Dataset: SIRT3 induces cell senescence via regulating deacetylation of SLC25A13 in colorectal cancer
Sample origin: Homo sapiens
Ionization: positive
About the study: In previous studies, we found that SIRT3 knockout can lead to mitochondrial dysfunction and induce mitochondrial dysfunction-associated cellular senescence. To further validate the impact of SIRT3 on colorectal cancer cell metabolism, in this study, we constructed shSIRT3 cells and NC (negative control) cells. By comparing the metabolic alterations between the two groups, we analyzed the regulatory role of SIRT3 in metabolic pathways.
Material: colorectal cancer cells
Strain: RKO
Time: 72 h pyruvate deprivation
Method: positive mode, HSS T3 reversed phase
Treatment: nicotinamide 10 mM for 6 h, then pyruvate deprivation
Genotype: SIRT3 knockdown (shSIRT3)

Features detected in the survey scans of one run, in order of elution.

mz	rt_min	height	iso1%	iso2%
125.096	9.51	3.8e5	-	-
500.240	9.52	6.2e5	-	-
403.090	9.54	4.4e5	-	-
110.522	9.56	8.1e5	-	-
218.120	9.56	4.6e5	-	-
148.094	9.57	9.3e5	-	-
544.230	9.59	1.1e6	29	-
139.111	9.59	5.1e5	-	-
857.465	9.59	3.9e5	-	-
219.137	9.59	3.7e5	-	-
190.070	9.59	3.6e5	-	-
216.122	9.59	3.5e5	-	-
232.168	9.61	1.1e6	-	-
198.148	9.61	5.4e5	-	-
153.010	9.61	3.7e5	-	-
216.158	9.61	3.6e5	-	-
149.023	9.62	4.5e6	8	-
181.049	9.62	1.4e6	-	-
164.042	9.62	4.5e5	-	-
212.127	9.62	4.4e5	-	-
217.106	9.64	1.0e6	-	-
239.088	9.64	7.6e5	-	-
111.080	9.64	4.3e5	-	-
110.522	9.66	7.7e5	-	-
659.744	9.66	6.3e5	-	-
687.686	9.66	5.3e5	95	-
199.089	9.66	3.9e5	-	-
705.386	9.66	3.4e5	-	-
163.132	9.67	1.4e6	-	-
242.034	9.67	1.3e6	-	-
309.225	9.67	7.9e5	-	-
576.292	9.67	5.4e5	-	-
173.085	9.67	3.8e5	-	-
172.956	9.67	3.1e5	-	-
185.114	9.69	7.3e5	-	-
331.208	9.69	4.5e5	-	-
651.126	9.69	3.2e5	-	-
857.566	9.70	4.4e5	-	-
769.329	9.70	4.1e5	-	-
769.420	9.70	3.5e5	-	-
952.514	9.70	3.1e5	-	-
857.163	9.70	3.1e5	-	-
114.073	9.72	2.0e6	-	-
290.267	9.72	1.2e6	-	-
705.135	9.72	5.0e5	-	-
345.186	9.72	4.9e5	-	-
857.264	9.72	4.1e5	-	-
714.972	9.72	3.8e5	-	-
659.898	9.72	3.6e5	-	-
194.616	9.74	5.7e5	-	-
260.221	9.75	3.3e5	-	-
146.059	9.77	1.1e6	-	-
388.224	9.77	8.2e5	23	-
659.975	9.77	5.0e5	-	-
323.205	9.77	3.5e5	-	-
110.522	9.79	9.5e5	-	-
168.101	9.79	5.7e5	-	-
471.304	9.79	5.2e5	-	-
214.106	9.79	4.2e5	-	-
150.091	9.79	3.1e5	-	-
182.117	9.80	2.0e6	-	-
228.122	9.80	1.9e6	-	-
244.226	9.80	1.7e6	-	-
403.090	9.84	4.6e5	-	-
714.471	9.84	3.5e5	-	-
558.245	9.89	3.2e6	28	-
167.106	9.89	4.4e5	-	-
316.283	9.89	4.2e5	-	-
714.973	9.89	3.6e5	-	-
361.141	9.90	1.1e6	-	-
211.168	9.90	4.0e5	-	-
769.147	9.90	3.7e5	-	-
383.123	9.90	3.1e5	-	-
604.323	9.92	2.4e6	34	-
183.077	9.92	1.6e6	-	-
98.984	9.92	1.4e6	-	-
129.127	9.92	4.9e5	-	-
262.106	9.95	1.8e6	-	-
216.101	9.95	7.9e5	-	-
273.134	9.97	1.4e6	28	-
260.257	9.97	9.1e5	-	-
308.089	9.97	6.7e5	-	-
302.137	9.97	3.9e5	-	-
355.061	9.98	3.9e6	20	-
545.261	9.98	5.8e5	-	-
293.104	9.98	5.6e5	-	-
302.304	9.98	3.5e5	-	-
115.964	10.00	1.1e6	-	-
138.995	10.00	6.9e5	-	-
225.014	10.00	5.0e5	-	-
108.517	10.00	4.4e5	-	-
180.121	10.01	1.6e6	24	-
212.163	10.01	9.5e5	-	-
230.174	10.01	6.5e5	-	-
145.122	10.01	4.6e5	-	-
359.234	10.03	2.0e6	20	-
418.260	10.03	6.9e5	-	-
372.730	10.03	6.2e5	-	-
112.519	10.03	4.8e5	-	-
400.249	10.03	4.7e5	-	-
